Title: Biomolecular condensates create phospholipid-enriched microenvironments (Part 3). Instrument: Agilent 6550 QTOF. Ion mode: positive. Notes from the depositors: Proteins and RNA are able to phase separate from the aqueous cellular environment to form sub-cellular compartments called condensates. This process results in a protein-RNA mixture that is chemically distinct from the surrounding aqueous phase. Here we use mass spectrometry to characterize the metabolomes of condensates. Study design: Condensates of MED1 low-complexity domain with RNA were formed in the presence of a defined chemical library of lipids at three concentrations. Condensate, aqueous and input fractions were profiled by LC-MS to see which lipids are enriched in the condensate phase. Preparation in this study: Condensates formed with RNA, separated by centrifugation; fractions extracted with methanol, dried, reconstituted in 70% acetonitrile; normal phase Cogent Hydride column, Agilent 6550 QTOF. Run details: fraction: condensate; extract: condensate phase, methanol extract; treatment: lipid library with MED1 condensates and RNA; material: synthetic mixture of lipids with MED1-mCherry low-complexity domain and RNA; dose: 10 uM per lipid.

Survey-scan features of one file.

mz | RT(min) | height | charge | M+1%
307.114 | 0.60 | 1.0e6 | 1 | 13
419.088 | 0.60 | 1.6e5 | 1 | 24
59.060 | 0.60 | 9.6e4 | - | -
371.315 | 0.60 | 5.0e4 | - | -
609.148 | 0.60 | 4.2e4 | - | -
227.200 | 0.60 | 3.6e4 | - | -
279.161 | 0.60 | 3.4e4 | - | -
329.096 | 0.60 | 3.4e4 | - | -
315.081 | 0.62 | 7.3e5 | 1 | 11
638.101 | 0.62 | 2.9e5 | 1 | 30
420.332 | 0.62 | 1.1e5 | 1 | 26
201.103 | 0.62 | 8.3e4 | - | -
321.129 | 0.62 | 5.7e4 | - | -
901.237 | 0.62 | 3.8e4 | - | -
291.265 | 0.62 | 3.4e4 | - | -
354.285 | 0.62 | 3.4e4 | - | -
331.053 | 0.65 | 5.5e4 | - | -
623.136 | 0.65 | 4.1e4 | - | -
251.237 | 0.67 | 1.1e5 | - | -
237.221 | 0.67 | 5.0e4 | - | -
209.158 | 0.67 | 4.7e4 | - | -
952.171 | 0.67 | 3.9e4 | - | -
213.185 | 0.67 | 3.7e4 | - | -
293.174 | 0.70 | 2.2e6 | 1 | 15
1275.191 | 0.70 | 3.5e4 | - | -
260.166 | 0.72 | 7.9e4 | - | -
296.106 | 0.72 | 5.0e4 | - | -
89.071 | 0.72 | 4.5e4 | - | -
223.206 | 0.73 | 6.6e4 | - | -
236.165 | 0.73 | 4.9e4 | - | -
168.102 | 0.75 | 3.4e4 | - | -
930.192 | 0.80 | 3.8e5 | 1 | 36
235.093 | 0.80 | 1.4e5 | - | -
371.075 | 0.80 | 8.5e4 | - | -
292.114 | 0.80 | 6.7e4 | - | -
293.100 | 0.82 | 2.0e7 | 1 | 15
160.061 | 0.82 | 2.1e5 | - | -
187.071 | 0.82 | 9.8e4 | - | -
159.076 | 0.82 | 9.8e4 | - | -
131.082 | 0.82 | 7.4e4 | - | -
143.082 | 0.82 | 5.3e4 | - | -
189.087 | 0.83 | 1.7e5 | - | -
132.066 | 0.83 | 7.8e4 | - | -
247.093 | 0.83 | 5.1e4 | - | -
649.124 | 0.85 | 1.0e5 | - | -
263.235 | 0.85 | 3.5e4 | - | -
773.587 | 0.87 | 2.1e5 | 1 | 61
650.130 | 0.87 | 7.2e4 | - | -
353.233 | 0.87 | 4.9e4 | - | -
432.239 | 0.90 | 3.4e4 | - | -
491.293 | 0.98 | 6.7e4 | 1 | 33
440.268 | 1.03 | 3.6e4 | - | -
430.284 | 1.03 | 3.5e4 | - | -
350.327 | 1.05 | 5.3e4 | - | -
336.325 | 1.07 | 9.1e4 | 1 | 27
689.228 | 1.07 | 3.4e4 | - | -
380.338 | 1.08 | 4.4e4 | - | -
438.379 | 1.10 | 5.8e4 | 1 | 34
474.310 | 1.10 | 5.5e4 | - | -
394.353 | 1.10 | 4.8e4 | 1 | 42
460.294 | 1.10 | 4.5e4 | - | -
934.640 | 1.10 | 3.7e4 | - | -
372.239 | 1.12 | 5.0e4 | - | -
424.364 | 1.13 | 5.4e4 | 1 | 36
492.323 | 1.13 | 4.9e4 | 1 | 33
674.463 | 1.15 | 1.3e5 | 1 | 47
794.636 | 1.15 | 3.8e4 | - | -
475.300 | 1.17 | 5.7e4 | 1 | 35
60.044 | 1.17 | 5.4e4 | - | -
415.212 | 1.18 | 9.1e4 | 1 | 28
482.406 | 1.18 | 5.2e4 | 1 | 33
496.422 | 1.18 | 3.2e4 | - | -
310.202 | 1.22 | 1.2e6 | 1 | 21
294.207 | 1.22 | 7.3e5 | 1 | 19
504.324 | 1.22 | 5.7e5 | 1 | 31
792.630 | 1.22 | 2.2e5 | 1 | 57
266.212 | 1.22 | 1.8e5 | 1 | 21
292.191 | 1.22 | 1.5e5 | - | -
238.144 | 1.22 | 1.4e5 | - | -
354.229 | 1.22 | 9.2e4 | 1 | 24
312.215 | 1.22 | 8.0e4 | - | -
165.055 | 1.22 | 6.3e4 | - | -
468.390 | 1.22 | 5.1e4 | - | -
545.351 | 1.22 | 5.0e4 | 1 | 40
338.342 | 1.22 | 4.8e4 | - | -
335.331 | 1.22 | 4.7e4 | - | -
297.242 | 1.22 | 4.1e4 | - | -
154.086 | 1.22 | 4.0e4 | - | -
307.300 | 1.22 | 3.9e4 | - | -
236.128 | 1.22 | 3.8e4 | - | -
276.195 | 1.22 | 3.8e4 | - | -
311.257 | 1.22 | 3.7e4 | - | -
565.275 | 1.22 | 3.6e4 | - | -
313.273 | 1.22 | 3.4e4 | - | -
283.263 | 1.22 | 3.3e4 | - | -
283.226 | 1.22 | 3.2e4 | - | -
297.278 | 1.22 | 3.2e4 | - | -
237.113 | 1.23 | 5.0e5 | 1 | 15
221.117 | 1.23 | 1.6e5 | 1 | 17
277.181 | 1.23 | 1.2e5 | 1 | 24
219.138 | 1.23 | 1.2e5 | 1 | 21
487.298 | 1.23 | 1.1e5 | 1 | 32
325.201 | 1.23 | 1.0e5 | 1 | 33
816.557 | 1.23 | 7.6e4 | 1 | 59
209.117 | 1.23 | 7.3e4 | - | -
250.988 | 1.23 | 7.0e4 | - | -
321.315 | 1.23 | 6.6e4 | 1 | 29
220.170 | 1.23 | 6.4e4 | - | -
59.060 | 1.23 | 5.2e4 | - | -
254.175 | 1.23 | 5.0e4 | - | -
249.185 | 1.23 | 4.8e4 | - | -
241.216 | 1.23 | 4.4e4 | - | -
269.211 | 1.23 | 4.4e4 | - | -
269.247 | 1.23 | 4.2e4 | - | -
207.065 | 1.23 | 4.0e4 | - | -
241.181 | 1.23 | 4.0e4 | - | -
255.232 | 1.23 | 4.0e4 | - | -
255.195 | 1.23 | 3.9e4 | - | -
267.196 | 1.23 | 3.5e4 | - | -
299.258 | 1.23 | 3.2e4 | - | -
526.432 | 1.23 | 3.2e4 | - | -
149.060 | 1.23 | 3.2e4 | - | -
654.452 | 1.25 | 8.4e4 | 1 | 45
853.379 | 1.26 | 2.1e5 | 1 | 52
927.426 | 1.28 | 2.4e5 | 1 | 57
901.345 | 1.28 | 1.3e5 | - | -
869.375 | 1.30 | 3.8e6 | 1 | 59
801.553 | 1.30 | 2.3e5 | 1 | 54
1177.458 | 1.30 | 8.2e4 | 1 | 67
219.174 | 1.30 | 3.3e4 | - | -
564.429 | 1.31 | 5.0e4 | 1 | 38
885.370 | 1.33 | 2.6e6 | 1 | 58
663.455 | 1.33 | 2.4e6 | 1 | 45
902.395 | 1.33 | 7.2e5 | 1 | 59
680.480 | 1.33 | 1.5e5 | 1 | 45
1344.574 | 1.33 | 6.4e4 | 2 | 184
902.897 | 1.33 | 4.7e4 | - | -
1342.924 | 1.33 | 4.1e4 | 1 | 98
905.391 | 1.33 | 3.9e4 | 1 | 24
654.332 | 1.35 | 1.5e5 | 1 | 37
721.507 | 1.35 | 1.2e5 | 1 | 52
647.459 | 1.35 | 8.6e4 | 1 | 50
943.421 | 1.35 | 7.7e4 | 1 | 57
637.306 | 1.35 | 5.6e4 | 1 | 42
492.346 | 1.35 | 4.0e4 | 1 | 37
467.109 | 1.35 | 3.5e4 | 1 | 24
391.285 | 1.36 | 4.5e5 | - | -
531.408 | 1.36 | 3.5e5 | 1 | 32
149.023 | 1.36 | 1.2e5 | 1 | 9
473.318 | 1.36 | 5.4e4 | 1 | 40
561.488 | 1.38 | 1.1e5 | 1 | 38
281.248 | 1.38 | 5.5e4 | - | -
263.237 | 1.38 | 5.5e4 | - | -
411.046 | 1.38 | 4.7e4 | - | -
502.317 | 1.40 | 1.9e6 | 1 | 32
485.291 | 1.40 | 1.8e6 | 1 | 29
543.343 | 1.40 | 2.0e5 | 1 | 32
579.498 | 1.40 | 1.9e5 | 1 | 38
337.201 | 1.40 | 1.0e5 | - | -
133.101 | 1.40 | 5.5e4 | - | -
1388.681 | 1.40 | 3.4e4 | - | -
189.113 | 1.40 | 3.3e4 | - | -
452.322 | 1.41 | 4.5e5 | 1 | 24
392.255 | 1.41 | 3.8e5 | - | -
684.577 | 1.41 | 6.1e4 | 1 | 41
1000.787 | 1.41 | 5.8e4 | 1 | 75
409.283 | 1.41 | 4.6e4 | - | -
824.631 | 1.41 | 3.6e4 | - | -
366.373 | 1.43 | 1.1e5 | 1 | 24
767.507 | 1.43 | 3.5e4 | - | -
393.288 | 1.45 | 2.0e7 | 1 | 26
376.261 | 1.45 | 8.1e6 | 1 | 22
338.343 | 1.45 | 8.1e6 | 1 | 23
751.514 | 1.45 | 1.7e6 | 1 | 45
675.678 | 1.45 | 1.1e6 | 1 | 47
768.539 | 1.45 | 4.2e5 | 1 | 47
434.313 | 1.45 | 1.8e5 | 1 | 28
728.604 | 1.45 | 7.1e4 | 1 | 43
421.319 | 1.45 | 6.0e4 | - | -
254.211 | 1.45 | 3.8e4 | - | -
226.181 | 1.46 | 8.1e5 | 1 | 15
244.191 | 1.46 | 3.2e5 | 1 | 14
398.242 | 1.46 | 1.6e5 | - | -
209.155 | 1.46 | 1.1e5 | - | -
773.494 | 1.46 | 1.0e5 | - | -
198.185 | 1.46 | 9.3e4 | - | -
191.143 | 1.46 | 5.2e4 | - | -
173.133 | 1.46 | 4.1e4 | - | -
772.632 | 1.48 | 9.1e4 | 1 | 49
647.645 | 1.48 | 3.4e4 | - | -
673.661 | 1.48 | 3.4e4 | - | -
352.322 | 1.50 | 1.0e6 | 1 | 22
399.251 | 1.50 | 4.7e5 | 1 | 19
354.337 | 1.50 | 2.6e5 | 1 | 24
310.311 | 1.50 | 1.7e5 | 1 | 22
415.212 | 1.50 | 1.2e5 | 1 | 28
816.656 | 1.51 | 7.5e4 | - | -
464.431 | 1.51 | 6.0e4 | - | -
432.240 | 1.51 | 5.7e4 | - | -
387.193 | 1.51 | 4.8e4 | - | -
